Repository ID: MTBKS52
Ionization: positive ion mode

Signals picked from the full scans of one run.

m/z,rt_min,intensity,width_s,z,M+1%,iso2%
110.017,3.71,9.1e0,4,-,-,-
437.203,3.72,1.5e1,4,-,-,-
159.970,3.72,8.1e0,2,-,-,-
137.990,3.72,6.9e0,3,-,-,-
208.948,3.72,5.1e0,4,-,-,-
667.834,3.73,5.1e0,4,-,-,-
107.070,3.74,6.1e0,4,-,-,-
130.971,3.75,3.6e1,16,-,-,-
102.095,3.75,2.3e1,17,1,13,-
128.955,3.75,2.6e1,5,-,-,-
142.969,3.75,6.1e0,5,-,-,-
115.969,3.76,1.0e1,2,-,-,-
667.834,3.76,5.1e0,4,-,-,-
452.168,3.77,1.5e1,4,-,-,-
596.168,3.78,3.9e1,4,-,-,-
584.886,3.79,2.8e1,5,-,-,-
338.553,3.80,3.4e1,7,-,-,-
581.387,3.80,3.1e1,2,-,-,-
1164.312,3.80,2.1e1,3,-,-,-
1193.289,3.80,1.9e1,3,-,-,-
1213.216,3.81,1.5e1,4,-,-,-
318.534,3.81,9.1e0,4,-,-,-
338.562,3.81,3.3e1,5,-,-,-
633.560,3.81,6.1e0,4,-,-,-
110.023,3.83,9.1e0,5,-,-,-
597.138,3.84,2.4e1,4,-,-,-
111.023,3.85,2.5e1,11,-,-,-
319.045,3.85,5.1e0,3,-,-,-
113.965,3.86,4.3e1,4,-,-,-
1214.208,3.86,3.9e1,2,-,-,-
130.011,3.86,5.1e0,4,-,-,-
619.102,3.87,2.1e1,6,-,-,-
599.613,3.87,1.5e1,3,-,-,-
592.119,3.88,2.8e1,3,-,-,-
341.148,3.88,2.4e1,3,-,-,-
115.971,3.88,7.1e0,6,-,-,-
422.161,3.89,3.2e1,3,-,-,-
591.621,3.89,9.7e0,2,-,-,-
113.971,3.90,4.0e1,8,-,-,-
155.002,3.90,1.4e1,3,-,-,-
757.196,3.92,1.9e1,4,-,-,-
673.077,3.92,5.1e0,4,-,-,-
1277.268,3.92,2.7e1,3,-,-,-
1885.383,3.92,2.1e1,3,-,-,-
385.136,3.92,1.7e1,2,-,-,-
447.107,3.93,3.5e1,3,-,-,-
667.099,3.93,3.5e1,4,-,-,-
663.086,3.93,2.0e1,3,-,-,-
669.080,3.93,1.3e1,5,-,-,-
631.139,3.93,5.1e0,5,-,-,-
546.038,3.94,9.7e0,4,-,-,-
186.964,3.97,1.8e1,5,-,-,-
757.219,3.97,3.0e1,5,-,-,-
640.277,3.97,1.4e1,2,-,-,-
112.958,3.97,6.1e0,5,-,-,-
582.161,3.99,3.2e1,4,-,-,-
130.970,4.00,2.9e1,6,-,-,-
110.023,4.00,1.6e1,2,-,-,-
143.963,4.00,6.1e0,5,-,-,-
113.967,4.01,4.6e1,8,-,-,-
338.064,4.01,1.9e1,4,-,-,-
114.979,4.01,5.1e0,7,-,-,-
128.955,4.02,3.4e1,6,-,-,-
155.079,4.02,1.3e1,3,-,-,-
158.967,4.03,4.4e1,7,-,-,-
111.021,4.03,2.4e1,10,-,-,-
115.967,4.03,8.1e0,8,-,-,-
102.092,4.04,1.7e1,6,-,-,-
112.962,4.04,7.1e0,4,-,-,-
660.792,4.05,7.1e0,4,-,-,-
1153.215,4.05,7.1e0,4,-,-,-
664.071,4.06,4.3e1,4,-,-,-
1131.322,4.06,4.2e1,3,-,-,-
137.989,4.06,4.1e0,4,-,-,-
727.220,4.08,3.0e1,4,-,-,-
788.236,4.08,2.9e1,3,-,-,-
925.197,4.08,1.7e1,3,-,-,-
715.104,4.08,1.2e1,2,-,-,-
728.184,4.08,1.1e1,6,-,-,-
1295.207,4.09,2.6e1,3,-,-,-
182.985,4.09,1.4e1,3,-,-,-
293.075,4.10,3.3e1,5,-,-,-
701.089,4.10,1.4e1,4,-,-,-
503.033,4.12,1.5e1,3,-,-,-
111.987,4.12,1.5e1,8,-,-,-
151.043,4.13,3.3e1,3,-,-,-
447.100,4.13,3.1e1,3,-,-,-
757.217,4.13,1.5e1,3,-,-,-
139.964,4.13,5.7e0,5,-,-,-
143.956,4.13,4.1e0,4,-,-,-
142.968,4.13,5.1e0,4,-,-,-
664.087,4.16,2.9e1,5,-,-,-
643.172,4.16,9.1e0,5,-,-,-
1182.184,4.17,1.6e1,4,-,-,-
331.055,4.18,8.1e0,5,-,-,-
102.018,4.18,6.1e0,3,-,-,-
149.022,4.18,4.1e0,5,-,-,-
665.087,4.21,1.7e1,7,-,-,-
577.166,4.22,1.8e1,3,-,-,-
185.990,4.22,1.4e1,6,-,-,-
